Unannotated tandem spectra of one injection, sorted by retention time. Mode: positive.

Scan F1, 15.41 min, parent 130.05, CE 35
129.89 100
83.80 32

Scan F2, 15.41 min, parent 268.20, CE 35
250.15 100

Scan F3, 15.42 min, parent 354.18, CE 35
318.84 100
230.90 22
301.04 16
318.23 15
248.86 14

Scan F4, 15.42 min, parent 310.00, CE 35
309.87 100
281.95 98
267.83 40
245.91 36
243.90 17
203.90 12
292.11 11
247.06 5
201.95 5
113.97 5

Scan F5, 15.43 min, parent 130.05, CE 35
129.84 100
83.82 33

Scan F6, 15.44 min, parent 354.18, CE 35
318.79 100
230.94 22
301.00 14
248.92 10

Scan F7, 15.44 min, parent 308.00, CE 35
307.91 100
279.99 87
243.95 50
265.87 38
201.86 13
245.01 9
290.04 7
178.97 5
174.89 4
208.98 4

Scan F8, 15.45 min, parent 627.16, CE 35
302.98 100
464.92 27

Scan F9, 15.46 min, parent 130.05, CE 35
129.84 100
83.92 32

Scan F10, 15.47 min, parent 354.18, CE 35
318.81 100
230.95 21
300.97 16
249.01 10

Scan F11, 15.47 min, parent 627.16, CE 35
302.99 100
464.92 26

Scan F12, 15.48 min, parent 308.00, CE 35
307.91 100
279.94 99
243.95 48
265.86 38
201.90 17
289.98 10
244.98 10
207.98 4
290.99 4

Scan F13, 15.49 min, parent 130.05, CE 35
129.88 100
83.83 31

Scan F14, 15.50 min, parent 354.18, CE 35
318.77 100
230.89 21
300.96 15
248.85 12

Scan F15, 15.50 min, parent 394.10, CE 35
272.93 100
121.87 5

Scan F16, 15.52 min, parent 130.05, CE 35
129.84 100
83.80 32

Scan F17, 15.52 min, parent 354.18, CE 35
318.77 100
230.96 20
301.08 14
248.88 10

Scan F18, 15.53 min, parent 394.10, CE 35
272.96 100

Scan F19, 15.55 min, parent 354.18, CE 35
318.77 100
230.96 21
301.03 17
248.96 10

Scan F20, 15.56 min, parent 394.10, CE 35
272.99 100
121.88 5

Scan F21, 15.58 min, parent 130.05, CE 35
129.87 100
83.79 32

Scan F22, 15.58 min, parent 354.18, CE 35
318.73 100
230.90 21
301.13 15
248.84 11

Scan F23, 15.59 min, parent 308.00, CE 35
307.95 100
279.89 92
243.94 52
265.87 37
201.84 14
245.04 8
290.14 7
290.98 4
209.00 4
207.97 4

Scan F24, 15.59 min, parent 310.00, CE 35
309.91 100
281.88 97
267.80 41
245.95 33
243.92 16
291.99 15
203.89 11
246.99 5
202.00 4

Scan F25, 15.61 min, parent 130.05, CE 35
129.82 100
83.77 32

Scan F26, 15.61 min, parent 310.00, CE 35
309.89 100
281.88 97
267.90 38
245.92 35
243.92 16
203.90 10
291.96 8
113.98 5
201.93 4

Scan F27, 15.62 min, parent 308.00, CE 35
279.89 100
307.98 100
243.94 58
265.82 47
201.92 14
289.94 12
244.97 10
208.99 5
207.90 5
178.88 4

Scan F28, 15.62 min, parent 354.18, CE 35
318.81 100
230.97 19
300.93 16
249.15 7
248.50 5

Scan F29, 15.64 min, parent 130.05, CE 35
129.87 100
83.78 31

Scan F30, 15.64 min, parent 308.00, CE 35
307.96 100
279.88 94
243.96 55
265.91 42
201.83 16
245.08 11
289.97 11
208.94 5
290.95 5

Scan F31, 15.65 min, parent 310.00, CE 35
309.91 100
281.90 100
267.80 37
245.95 32
243.95 16
203.89 8
292.05 7
245.21 6
113.92 5
201.87 4
247.03 4

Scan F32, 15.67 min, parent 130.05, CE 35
129.87 100
83.79 31

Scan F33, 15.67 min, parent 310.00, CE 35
281.91 100
309.95 97
267.86 40
245.87 35
243.96 18
292.10 10
203.97 6
247.05 6

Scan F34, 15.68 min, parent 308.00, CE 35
279.86 100
308.00 97
243.94 58
265.90 44
201.91 13
290.12 10
244.99 7
208.16 5
208.98 5
179.04 5

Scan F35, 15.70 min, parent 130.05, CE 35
129.81 100
83.81 31

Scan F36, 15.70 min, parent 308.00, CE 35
307.98 100
279.88 87
243.90 55
265.85 41
201.87 14
244.98 10
290.02 8
208.29 6
208.97 5
290.96 4
280.94 4
179.01 4

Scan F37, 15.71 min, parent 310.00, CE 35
281.88 100
309.94 97
267.84 42
245.92 39
243.96 17
203.83 11
291.97 9
246.91 6
201.88 5
113.96 5

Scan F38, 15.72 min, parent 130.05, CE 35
129.83 100
83.79 31

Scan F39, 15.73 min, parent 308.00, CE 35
307.98 100
279.92 91
243.91 55
265.87 36
201.88 14
289.88 8
244.96 7
207.96 4
290.83 4

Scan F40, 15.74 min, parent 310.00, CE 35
281.90 100
309.95 89
267.94 39
245.96 30
243.89 18
203.88 8
292.22 8

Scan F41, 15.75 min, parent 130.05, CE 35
129.84 100
83.81 30

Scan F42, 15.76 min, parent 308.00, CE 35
279.87 100
307.84 99
243.91 53
265.81 40
201.92 17
244.90 10
208.00 7
178.96 6
290.15 5
290.99 5

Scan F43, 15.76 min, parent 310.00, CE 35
281.96 100
309.93 92
245.98 36
267.82 36
243.88 17
203.81 11
291.96 11
246.94 5

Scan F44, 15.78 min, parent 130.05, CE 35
129.86 100
83.83 31

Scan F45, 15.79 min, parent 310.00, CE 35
309.90 100
281.94 90
267.90 40
245.93 31
243.87 18
292.03 12
203.82 10
245.21 5
246.93 5
201.85 4
208.00 4

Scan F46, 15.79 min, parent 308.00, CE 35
308.01 100
279.93 86
243.94 48
265.87 38
201.80 15
289.87 10
245.01 8
291.00 6
209.05 5
178.91 4
207.94 4

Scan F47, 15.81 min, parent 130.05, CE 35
129.84 100
83.82 33

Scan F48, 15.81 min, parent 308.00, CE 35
307.89 100
279.93 92
243.92 51
265.89 42
201.93 14
289.98 12
244.98 10
209.00 5

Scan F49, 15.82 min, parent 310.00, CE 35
309.98 100
281.91 86
267.89 41
245.89 32
243.95 16
291.99 11
203.85 10
113.93 5
247.02 5
209.03 4

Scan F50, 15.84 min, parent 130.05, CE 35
129.86 100
83.82 32

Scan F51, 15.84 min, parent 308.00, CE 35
307.91 100
279.86 90
243.98 49
265.89 38
201.88 13
245.04 9
289.99 8
207.92 5

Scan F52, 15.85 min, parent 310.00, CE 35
281.90 100
309.87 95
267.86 39
246.00 37
244.01 17
203.89 9
292.09 9
247.05 5

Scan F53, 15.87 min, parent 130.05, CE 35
129.84 100
83.79 33

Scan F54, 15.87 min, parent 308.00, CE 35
307.88 100
279.91 96
243.95 54
265.81 37
201.93 13
290.04 11
245.03 8
290.91 4
209.01 4

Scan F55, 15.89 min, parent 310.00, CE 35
281.87 100
309.90 98
267.81 45
245.97 36
244.02 16
203.89 10
292.12 8
113.93 5
201.74 4

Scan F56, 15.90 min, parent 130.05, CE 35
129.84 100
83.76 33

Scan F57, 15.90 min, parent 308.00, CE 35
307.94 100
280.00 98
243.92 58
265.96 49
201.87 15
244.94 14
290.15 10
209.00 5
207.84 5
179.05 4

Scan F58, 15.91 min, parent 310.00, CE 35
281.87 100
309.92 95
246.06 42
267.83 41
292.06 16
243.95 11
203.88 9
247.03 6
202.01 4

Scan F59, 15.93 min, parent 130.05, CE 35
129.85 100
83.81 32

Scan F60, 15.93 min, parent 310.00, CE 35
281.89 100
309.97 99
267.85 42
245.94 34
243.99 18
292.04 10
203.87 9
201.72 6
113.97 5
246.98 5

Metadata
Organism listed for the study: Solanum lycopersicum
Acquired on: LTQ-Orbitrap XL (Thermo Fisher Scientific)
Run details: dev stage: stage 4 fruit; organism: Solanum lycopersicum; tissue: fruit; isolate: KTP001
Dataset: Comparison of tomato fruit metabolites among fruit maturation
